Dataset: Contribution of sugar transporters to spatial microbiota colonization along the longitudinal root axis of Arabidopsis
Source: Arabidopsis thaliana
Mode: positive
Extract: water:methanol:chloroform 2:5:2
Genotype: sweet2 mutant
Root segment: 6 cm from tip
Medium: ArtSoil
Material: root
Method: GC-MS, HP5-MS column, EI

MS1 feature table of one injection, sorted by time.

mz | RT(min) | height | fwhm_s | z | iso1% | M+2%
160.0 | 5.13 | 2.0e3 | 1 | - | - | -
81.0 | 5.14 | 7.8e3 | 2 | - | - | -
161.0 | 5.14 | 1.1e3 | 2 | - | - | -
208.0 | 5.14 | 8.7e3 | 1 | 1 | 25 | 10
115.0 | 5.14 | 6.1e3 | 2 | - | - | -
121.0 | 5.14 | 4.5e3 | 1 | - | - | -
139.0 | 5.14 | 3.2e3 | 1 | - | - | -
122.9 | 5.14 | 2.1e3 | 1 | - | - | -
175.0 | 5.14 | 1.7e3 | 1 | - | - | -
124.9 | 5.14 | 1.3e3 | 2 | - | - | -
99.0 | 5.15 | 7.1e3 | 1 | - | - | -
141.0 | 5.15 | 5.9e3 | 1 | - | - | -
157.0 | 5.15 | 5.4e3 | 1 | 1 | 20 | 29
111.0 | 5.15 | 4.6e3 | 2 | - | - | -
64.9 | 5.15 | 3.0e3 | 2 | - | - | -
237.0 | 5.15 | 1.7e3 | 1 | - | - | -
98.1 | 5.17 | 6.1e3 | 3 | - | - | -
129.1 | 5.17 | 2.1e3 | 5 | - | - | -
160.0 | 5.19 | 1.1e3 | 1 | - | - | -
145.0 | 5.20 | 1.3e3 | 4 | - | - | -
221.0 | 5.21 | 3.0e3 | 2 | - | - | -
235.0 | 5.21 | 1.9e3 | 1 | 1 | 23 | -
169.0 | 5.23 | 1.4e3 | 1 | - | - | -
223.0 | 5.23 | 1.2e3 | 2 | - | - | -
173.0 | 5.25 | 3.7e3 | 1 | - | - | -
178.0 | 5.26 | 1.4e3 | 1 | - | - | -
129.0 | 5.26 | 1.4e3 | 2 | - | - | -
99.0 | 5.29 | 2.9e3 | 2 | - | - | -
204.1 | 5.31 | 4.7e3 | 1 | 1 | 22 | 11
189.0 | 5.31 | 2.6e3 | 1 | - | - | -
116.0 | 5.32 | 4.2e3 | 2 | - | - | -
160.0 | 5.32 | 2.6e3 | 2 | - | - | -
129.1 | 5.32 | 1.9e3 | 2 | - | - | -
90.0 | 5.32 | 1.0e4 | 1 | - | - | -
112.0 | 5.32 | 4.9e3 | 1 | - | - | -
92.0 | 5.32 | 4.0e3 | 1 | - | - | -
198.0 | 5.32 | 3.1e3 | 1 | - | - | -
228.0 | 5.32 | 1.7e3 | 1 | - | - | -
220.0 | 5.33 | 1.8e3 | 1 | - | - | -
129.0 | 5.36 | 1.5e3 | 1 | - | - | -
216.1 | 5.36 | 9.5e3 | 1 | 1 | 14 | 4
96.0 | 5.36 | 9.4e3 | 2 | - | - | -
137.0 | 5.36 | 7.7e3 | 1 | 1 | 16 | -
120.0 | 5.36 | 5.6e3 | 1 | - | - | -
231.0 | 5.36 | 5.0e3 | 1 | 1 | 9 | 5
124.0 | 5.36 | 4.5e3 | 1 | - | - | -
111.0 | 5.36 | 3.9e3 | 1 | - | - | -
83.0 | 5.36 | 2.6e3 | 2 | - | - | -
121.0 | 5.36 | 2.4e3 | 2 | - | - | -
169.9 | 5.36 | 1.5e3 | 1 | - | - | -
94.0 | 5.36 | 1.3e3 | 1 | - | - | -
181.0 | 5.36 | 3.0e3 | 1 | 1 | 15 | -
122.0 | 5.36 | 1.2e3 | 2 | - | - | -
183.0 | 5.36 | 1.1e3 | 1 | - | - | -
228.1 | 5.37 | 2.0e3 | 1 | - | - | -
66.9 | 5.38 | 5.4e3 | 3 | - | - | -
124.9 | 5.40 | 1.6e3 | 2 | - | - | -
178.9 | 5.40 | 1.2e3 | 2 | - | - | -
249.0 | 5.40 | 7.1e3 | 1 | 1 | 22 | -
267.0 | 5.40 | 2.6e3 | 1 | 1 | 20 | 17
251.0 | 5.40 | 2.6e3 | 1 | 1 | 25 | -
247.1 | 5.40 | 2.3e3 | 1 | - | - | -
284.9 | 5.40 | 1.3e3 | 1 | - | - | -
202.9 | 5.40 | 1.1e3 | 1 | - | - | -
159.1 | 5.41 | 5.8e3 | 2 | - | - | -
206.0 | 5.41 | 5.8e3 | 1 | - | - | -
160.0 | 5.41 | 5.4e3 | 2 | - | - | -
95.0 | 5.41 | 2.7e3 | 2 | - | - | -
140.0 | 5.41 | 2.7e3 | 2 | - | - | -
190.0 | 5.41 | 2.6e3 | 1 | - | - | -
161.0 | 5.41 | 2.5e3 | 1 | - | - | -
225.0 | 5.41 | 1.7e3 | 1 | - | - | -
129.0 | 5.41 | 1.6e3 | 2 | - | - | -
174.0 | 5.41 | 4.4e3 | 1 | - | - | -
93.0 | 5.44 | 8.5e3 | 1 | 1 | 11 | -
61.0 | 5.44 | 7.7e3 | 2 | - | - | -
197.9 | 5.44 | 1.9e3 | 1 | - | - | -
99.0 | 5.45 | 4.4e3 | 2 | - | - | -
89.0 | 5.47 | 6.9e3 | 2 | - | - | -
129.0 | 5.47 | 1.4e3 | 3 | - | - | -
144.0 | 5.48 | 3.9e3 | 7 | - | - | -
142.2 | 5.51 | 8.9e3 | 1 | - | - | -
99.1 | 5.51 | 7.8e3 | 1 | - | - | -
98.1 | 5.51 | 6.9e3 | 1 | - | - | -
66.8 | 5.51 | 3.2e3 | 7 | - | - | -
112.0 | 5.51 | 3.0e3 | 2 | - | - | -
125.0 | 5.51 | 1.3e3 | 2 | - | - | -
68.0 | 5.51 | 1.3e3 | 1 | - | - | -
170.0 | 5.52 | 2.8e3 | 1 | - | - | -
111.0 | 5.52 | 1.8e3 | 2 | - | - | -
161.0 | 5.52 | 1.8e3 | 2 | - | - | -
235.1 | 5.52 | 3.6e3 | 1 | 1 | 28 | 20
128.0 | 5.56 | 5.5e3 | 2 | - | - | -
251.0 | 5.58 | 1.4e3 | 1 | - | - | -
95.0 | 5.60 | 1.6e3 | 2 | - | - | -
249.0 | 5.61 | 3.7e3 | 3 | 1 | 27 | -
208.0 | 5.61 | 3.3e3 | 3 | - | - | -
129.1 | 5.63 | 2.1e3 | 2 | - | - | -
157.0 | 5.63 | 1.9e3 | 1 | - | - | -
265.0 | 5.63 | 4.8e3 | 1 | - | - | -
192.9 | 5.63 | 1.9e3 | 2 | - | - | -
250.9 | 5.63 | 1.6e3 | 1 | - | - | -
266.9 | 5.63 | 1.3e3 | 1 | - | - | -
204.9 | 5.63 | 1.2e3 | 1 | - | - | -
266.0 | 5.63 | 1.6e3 | 2 | - | - | -
124.9 | 5.63 | 1.3e3 | 1 | - | - | -
307.0 | 5.64 | 4.1e3 | 1 | - | - | -
253.0 | 5.65 | 2.3e3 | 1 | 1 | 20 | 14
66.9 | 5.65 | 2.9e3 | 3 | - | - | -
84.1 | 5.66 | 6.3e3 | 2 | - | - | -
104.0 | 5.66 | 6.3e3 | 2 | - | - | -
112.1 | 5.66 | 2.3e3 | 1 | - | - | -
89.0 | 5.67 | 5.3e3 | 2 | - | - | -
98.1 | 5.67 | 4.3e3 | 2 | - | - | -
159.9 | 5.72 | 1.9e3 | 1 | - | - | -
85.1 | 5.72 | 9.4e3 | 2 | - | - | -
99.1 | 5.72 | 3.6e3 | 1 | - | - | -
66.9 | 5.72 | 3.1e3 | 2 | - | - | -
167.0 | 5.73 | 2.1e3 | 1 | 1 | 21 | -
163.0 | 5.73 | 2.0e3 | 1 | 1 | 18 | -
220.0 | 5.73 | 1.5e3 | 1 | - | - | -
155.0 | 5.74 | 2.1e3 | 1 | - | - | -
274.0 | 5.74 | 1.2e3 | 1 | - | - | -
68.0 | 5.74 | 1.1e3 | 3 | - | - | -
156.1 | 5.75 | 1.4e3 | 2 | - | - | -
112.1 | 5.75 | 5.9e3 | 1 | - | - | -
84.1 | 5.75 | 5.7e3 | 2 | - | - | -
214.0 | 5.79 | 1.4e3 | 1 | 1 | 20 | -
99.1 | 5.80 | 6.1e3 | 2 | - | - | -
98.0 | 5.80 | 5.3e3 | 2 | - | - | -
129.1 | 5.80 | 3.9e3 | 2 | - | - | -
83.0 | 5.80 | 2.7e3 | 2 | - | - | -
190.0 | 5.82 | 3.1e3 | 3 | - | - | -
103.0 | 5.82 | 9.3e3 | 5 | - | - | -
251.0 | 5.82 | 3.2e3 | 1 | 1 | 9 | -
205.0 | 5.82 | 1.3e3 | 3 | - | - | -
163.0 | 5.83 | 1.5e3 | 2 | - | - | -
150.0 | 5.85 | 5.5e3 | 3 | - | - | -
151.0 | 5.85 | 2.7e3 | 2 | - | - | -
175.1 | 5.86 | 9.4e3 | 1 | 1 | 17 | -
160.0 | 5.86 | 2.9e3 | 1 | 1 | 15 | -
142.0 | 5.86 | 1.3e3 | 1 | - | - | -
219.1 | 5.87 | 3.0e3 | 1 | - | - | -
129.0 | 5.87 | 2.0e3 | 2 | - | - | -
179.0 | 5.89 | 1.3e3 | 2 | - | - | -
120.0 | 5.93 | 4.4e3 | 1 | 1 | 15 | -
197.0 | 5.93 | 4.1e3 | 1 | 1 | 15 | -
241.0 | 5.93 | 3.9e3 | 1 | 1 | 17 | -
151.0 | 5.93 | 2.5e3 | 1 | - | - | -
95.0 | 5.93 | 1.8e3 | 2 | - | - | -
82.0 | 5.93 | 1.4e3 | 2 | - | - | -
136.0 | 5.94 | 7.7e3 | 2 | - | - | -
97.0 | 5.94 | 5.8e3 | 2 | - | - | -
66.9 | 5.94 | 3.5e3 | 8 | - | - | -
137.0 | 5.94 | 2.8e3 | 2 | - | - | -
83.0 | 5.94 | 2.6e3 | 3 | - | - | -
138.0 | 5.94 | 2.1e3 | 2 | - | - | -
112.0 | 5.94 | 2.0e3 | 2 | - | - | -
65.0 | 5.94 | 1.9e3 | 3 | - | - | -
139.0 | 5.94 | 1.5e3 | 2 | - | - | -
139.9 | 5.94 | 1.4e3 | 2 | - | - | -
146.1 | 5.94 | 6.1e3 | 2 | - | - | -
181.0 | 5.94 | 3.7e3 | 2 | - | - | -
92.0 | 5.94 | 2.0e3 | 2 | - | - | -
189.0 | 5.96 | 5.2e3 | 1 | 1 | 23 | -
193.0 | 5.96 | 4.9e3 | 2 | 1 | 18 | 13
248.9 | 5.96 | 1.4e3 | 1 | - | - | -
248.0 | 5.96 | 1.4e3 | 1 | - | - | -
203.0 | 5.96 | 1.3e3 | 1 | - | - | -
211.0 | 5.96 | 1.3e3 | 1 | - | - | -
279.1 | 5.97 | 8.4e3 | 2 | 1 | 31 | 27
247.0 | 5.97 | 4.5e3 | 1 | - | - | -
263.0 | 5.97 | 3.5e3 | 1 | - | - | -
176.9 | 5.97 | 3.1e3 | 1 | - | - | -
265.0 | 5.97 | 2.8e3 | 1 | 1 | 27 | 29
162.9 | 5.97 | 1.1e3 | 1 | - | - | -
263.9 | 5.97 | 1.1e3 | 1 | - | - | -
205.0 | 5.97 | 1.6e3 | 1 | - | - | -
129.0 | 5.97 | 1.3e3 | 3 | - | - | -
155.0 | 5.98 | 1.2e3 | 2 | - | - | -
146.1 | 5.98 | 5.9e3 | 2 | - | - | -
115.0 | 5.99 | 5.5e3 | 2 | - | - | -
113.1 | 5.99 | 5.3e3 | 2 | - | - | -
171.1 | 5.99 | 4.0e3 | 1 | 1 | 16 | 17
66.8 | 5.99 | 2.3e3 | 2 | - | - | -
66.9 | 6.03 | 2.5e3 | 1 | - | - | -
146.1 | 6.05 | 5.7e3 | 2 | - | - | -
66.9 | 6.07 | 2.3e3 | 2 | - | - | -
174.0 | 6.08 | 8.9e3 | 1 | 1 | 13 | -
228.0 | 6.09 | 5.7e3 | 1 | 1 | 17 | -
146.1 | 6.10 | 5.7e3 | 2 | - | - | -
97.0 | 6.10 | 6.1e3 | 2 | - | - | -
111.0 | 6.10 | 1.4e3 | 3 | - | - | -
128.1 | 6.10 | 5.8e3 | 2 | - | - | -
95.0 | 6.11 | 2.0e3 | 2 | - | - | -
66.9 | 6.11 | 2.8e3 | 1 | - | - | -
98.1 | 6.13 | 4.4e3 | 2 | - | - | -
166.1 | 6.13 | 3.0e3 | 1 | 1 | 20 | -
151.0 | 6.13 | 9.6e3 | 1 | 1 | 18 | -
68.0 | 6.13 | 1.5e3 | 3 | - | - | -
